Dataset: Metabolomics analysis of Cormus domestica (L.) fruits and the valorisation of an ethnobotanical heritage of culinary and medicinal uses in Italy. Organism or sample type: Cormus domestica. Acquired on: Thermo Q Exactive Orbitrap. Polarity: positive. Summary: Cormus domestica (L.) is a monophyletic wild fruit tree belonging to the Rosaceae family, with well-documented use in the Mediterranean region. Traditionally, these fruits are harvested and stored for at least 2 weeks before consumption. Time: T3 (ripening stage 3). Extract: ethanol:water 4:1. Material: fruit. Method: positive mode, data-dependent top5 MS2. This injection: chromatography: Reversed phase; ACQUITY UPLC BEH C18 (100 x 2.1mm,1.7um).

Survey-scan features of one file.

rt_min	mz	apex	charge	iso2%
10.57	441.2821	1.2e6	1	-
10.58	353.3412	2.1e6	-	-
10.58	319.2606	5.2e5	-	-
10.59	544.3370	6.0e6	-	-
10.59	351.2503	2.5e6	-	-
10.59	141.9583	1.2e6	-	-
10.59	383.2767	8.2e5	-	-
10.59	352.2622	6.8e5	-	-
10.62	306.2789	3.2e6	-	-
10.62	339.2504	1.3e6	-	-
10.62	312.2590	1.2e6	-	-
10.62	769.5072	6.7e5	-	-
10.62	149.0183	5.0e5	-	-
10.63	479.3492	4.4e6	1	-
10.63	593.4019	3.4e6	1	-
10.63	461.3233	3.1e6	1	-
10.63	191.1792	2.6e6	-	-
10.63	637.4281	2.3e6	1	-
10.63	681.4544	1.7e6	1	-
10.63	282.2214	1.7e6	1	-
10.63	501.3310	1.7e6	-	-
10.63	417.2973	1.4e6	-	-
10.63	632.4729	1.1e6	1	-
10.63	544.4203	1.0e6	-	-
10.63	725.4805	1.0e6	-	-
10.63	500.3945	9.1e5	-	-
10.63	676.4995	8.2e5	-	-
10.63	259.0662	6.4e5	-	-
10.63	720.5254	6.0e5	-	-
10.65	505.3495	3.7e6	1	-
10.65	294.2192	3.6e6	-	-
10.65	549.3757	3.5e6	1	-
10.65	588.4466	1.2e6	-	-
10.65	467.2974	8.6e5	-	-
10.65	102.0090	5.2e5	-	-
10.65	371.1623	5.0e5	-	-
10.66	405.3336	4.1e6	1	-
10.66	449.3597	2.6e6	1	-
10.66	457.3670	1.4e6	1	-
10.66	316.2608	1.2e6	-	-
10.66	379.2830	1.2e6	-	-
10.66	295.2629	9.8e5	-	-
10.66	339.1573	6.8e5	-	-
10.66	537.3754	6.6e5	-	-
10.66	149.0058	6.1e5	-	-
10.66	383.3516	5.8e5	-	-
10.66	351.2866	5.0e5	-	-
10.67	445.3648	3.0e6	-	-
10.67	220.9343	2.9e6	-	-
10.67	349.2712	6.5e5	-	-
10.67	281.2457	5.7e5	-	-
10.67	246.9437	4.8e5	-	-
10.69	325.2713	5.4e6	1	-
10.69	452.3942	2.2e6	-	-
10.69	540.4464	2.2e6	1	-
10.69	313.2732	2.2e6	-	-
10.69	496.4204	2.2e6	1	-
10.69	408.3683	1.8e6	-	-
10.69	584.4728	1.5e6	-	-
10.69	151.0963	9.3e5	-	-
10.69	628.4987	8.8e5	-	-
10.69	672.5249	5.5e5	-	-
10.70	501.3758	5.7e6	1	-
10.70	545.4014	3.6e6	1	-
10.70	589.4275	2.4e6	1	-
10.70	364.3421	1.3e6	-	-
10.71	383.2040	2.0e6	-	-
10.71	633.4541	1.6e6	1	-
10.71	677.4800	1.4e6	-	-
10.71	391.3413	1.2e6	-	-
10.71	458.1852	9.3e5	-	-
10.71	177.1636	8.5e5	-	-
10.71	519.4008	6.6e5	-	-
10.71	489.3910	5.9e5	-	-
10.73	301.2525	5.4e6	-	-
10.73	247.2420	5.1e6	-	-
10.73	76.0640	4.5e6	-	-
10.73	350.2532	4.4e6	-	-
10.73	382.2033	4.0e6	-	-
10.73	313.3204	3.8e6	-	-
10.73	434.2186	3.6e6	-	-
10.73	440.2358	3.3e6	-	-
10.73	341.3529	3.3e6	1	-
10.73	394.1926	3.3e6	-	-
10.73	382.2794	3.1e6	-	-
10.73	484.3245	2.5e6	-	-
10.73	356.2795	2.4e6	-	-
10.73	384.2046	2.0e6	-	-
10.73	502.2067	1.8e6	-	-
10.73	381.2071	1.6e6	-	-
10.73	325.3217	1.6e6	-	-
10.73	198.1850	1.5e6	-	-
10.73	574.5352	1.4e6	-	-
10.73	362.2378	1.3e6	-	-
10.73	437.3414	1.1e6	-	-
10.73	341.1568	1.0e6	-	-
10.73	721.5064	8.0e5	-	-
10.74	347.2556	1.8e6	-	-
10.74	447.3440	1.8e6	-	-
10.74	293.2470	9.3e5	-	-
10.74	324.2166	5.4e5	-	-
10.75	380.2850	5.7e6	-	-
10.75	415.2362	2.5e6	-	-
10.75	331.2842	2.4e6	-	-
10.75	339.2889	1.9e6	-	-
10.75	421.2535	1.7e6	-	-
10.75	634.5375	1.6e6	-	-
10.78	419.3492	7.7e5	-	-
10.78	203.0424	5.9e5	-	-
10.79	361.2346	4.4e6	-	-
10.79	325.2111	2.3e6	-	-
10.79	466.5342	2.3e6	-	-
10.79	400.3052	1.6e6	-	-
10.79	265.1795	1.3e6	-	-
10.79	384.3104	1.2e6	-	-
10.79	162.9915	9.6e5	-	-
10.81	281.2452	5.8e5	-	-
10.82	308.2946	5.7e6	-	-
10.82	357.2995	1.6e6	-	-
10.82	395.2554	1.6e6	-	-
10.82	374.3263	1.5e6	-	-
10.82	441.2522	1.4e6	-	-
10.82	447.2690	1.2e6	-	-
10.83	509.3600	1.5e6	-	-
10.83	377.3022	8.0e5	-	-
10.83	473.3962	6.1e5	-	-
10.85	408.3080	3.2e6	-	-
10.85	573.1468	1.0e6	-	-
10.85	363.2866	4.7e5	-	-
10.86	104.1068	5.0e6	-	-
10.86	475.4119	1.3e6	-	-
10.86	503.4067	7.7e5	-	-
10.87	406.3286	1.7e6	-	-
10.89	323.2554	2.3e6	-	-
10.89	305.2449	1.7e6	-	-
10.89	377.2115	1.0e6	-	-
10.89	203.0624	4.7e5	-	-
10.91	172.9877	6.4e5	-	-
10.91	149.0061	6.0e5	-	-
10.93	417.3698	2.8e6	1	-
10.93	145.0494	2.0e6	-	-
10.94	349.2710	1.8e6	-	-
10.95	408.3467	1.1e6	-	-
10.97	508.5811	1.5e6	1	-
10.97	447.3805	1.5e6	-	-
10.97	429.2760	1.5e6	1	-
10.97	491.4068	7.5e5	-	-
10.97	595.2852	6.8e5	-	-
10.97	436.3781	6.8e5	-	-
10.97	116.9814	5.3e5	-	-
10.98	162.9915	8.6e5	-	-
10.99	149.0071	5.7e5	-	-
11.01	353.2362	2.0e6	-	-
11.02	422.3264	2.5e6	-	-
11.03	279.1590	5.6e6	1	-
11.03	475.2362	4.8e6	1	-
11.03	145.0494	2.0e6	-	-
11.03	121.0283	1.9e6	-	-
11.04	430.3887	4.0e6	-	-
11.04	259.1903	3.7e6	-	-
11.04	432.3679	3.7e6	-	-
11.04	400.3416	3.0e6	-	-
11.04	402.3577	2.3e6	-	-
11.04	143.0702	1.8e6	-	-
11.04	101.0596	1.3e6	-	-
11.04	273.2059	1.0e6	-	-
11.07	536.6123	2.1e6	-	-
11.07	391.2276	6.0e5	-	-
11.08	605.4385	3.7e6	-	-
11.11	338.2838	1.2e6	-	-
11.14	162.9915	8.8e5	-	-
11.15	519.3651	6.4e5	-	-
11.18	405.2432	5.0e5	-	-
11.19	324.3259	4.6e6	-	-
11.19	346.3078	3.7e6	-	-
11.22	141.9584	1.0e6	-	-
11.22	203.0425	5.2e5	-	-
11.24	312.3260	1.9e6	-	-
11.24	334.3079	1.6e6	-	-
11.24	350.3416	1.4e6	-	-
11.26	457.2712	1.9e6	1	-
11.26	464.3732	1.6e6	1	-
11.26	831.5743	6.5e5	1	-
11.26	859.6052	5.4e5	-	-
11.26	811.6053	5.1e5	-	-
11.27	478.3888	1.7e6	1	-
11.27	225.0342	1.5e6	-	-
11.27	205.0568	1.2e6	-	-
11.27	509.2853	6.7e5	-	-
11.31	579.4228	1.9e6	-	-
11.31	492.4041	5.8e5	-	-
11.34	297.2787	6.2e5	-	-
11.35	455.3127	3.9e6	1	-
11.35	433.3305	8.0e5	-	-
11.39	149.0230	1.9e6	-	-
11.39	162.9916	8.8e5	-	-
11.39	203.0426	5.5e5	-	-
11.40	141.9584	9.9e5	-	-
11.42	116.9814	5.7e5	-	-
11.44	425.3605	8.0e5	-	-
